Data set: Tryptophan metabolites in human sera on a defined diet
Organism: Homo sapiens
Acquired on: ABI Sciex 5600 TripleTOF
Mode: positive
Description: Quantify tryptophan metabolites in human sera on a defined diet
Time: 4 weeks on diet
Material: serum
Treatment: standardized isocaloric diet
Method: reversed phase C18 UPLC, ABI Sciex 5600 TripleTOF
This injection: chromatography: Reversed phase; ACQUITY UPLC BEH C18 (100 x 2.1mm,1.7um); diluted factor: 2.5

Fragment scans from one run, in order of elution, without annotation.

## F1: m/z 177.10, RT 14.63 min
Peak m/z | 72.90 | 94.86 | 131.02
Intensity | 88 | 100 | 59

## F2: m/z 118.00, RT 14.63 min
Peak m/z | 55.03 | 58.03 | 59.90 | 61.90 | 76.89 | 118.03
Intensity | 14 | 100 | 30 | 15 | 22 | 59

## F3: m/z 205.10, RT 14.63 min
Peak m/z | 91.01 | 148.95
Intensity | 14 | 100

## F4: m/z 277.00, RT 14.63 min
Peak m/z | 67.02 | 69.03 | 77.00 | 107.03 | 119.04 | 133.04 | 165.05 | 177.05 | 235.06 | 276.98 | 277.03 | 277.09
Intensity | 25 | 8 | 67 | 21 | 100 | 47 | 52 | 27 | 31 | 17 | 17 | 85

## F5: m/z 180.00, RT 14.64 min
Peak m/z | 95.04
Intensity | 100

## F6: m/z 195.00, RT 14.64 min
Peak m/z | 51.00 | 65.01 | 67.02 | 77.00 | 92.99 | 95.00 | 120.97 | 167.00
Intensity | 21 | 32 | 16 | 99 | 43 | 100 | 61 | 13

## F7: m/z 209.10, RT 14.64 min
Peak m/z | 79.02 | 149.07 | 209.09
Intensity | 18 | 100 | 59

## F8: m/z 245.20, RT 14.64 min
Peak m/z | 57.04 | 67.02 | 77.00
Intensity | 100 | 33 | 23

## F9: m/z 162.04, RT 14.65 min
Peak m/z | 147.03 | 162.06
Intensity | 64 | 100

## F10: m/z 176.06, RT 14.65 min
Peak m/z | 54.00
Intensity | 100

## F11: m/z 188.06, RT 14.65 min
Peak m/z | 66.01 | 70.03 | 79.00 | 92.01 | 93.01 | 106.01 | 169.97 | 187.97
Intensity | 14 | 10 | 5 | 28 | 100 | 37 | 31 | 65

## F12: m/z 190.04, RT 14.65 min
Peak m/z | 91.01
Intensity | 100
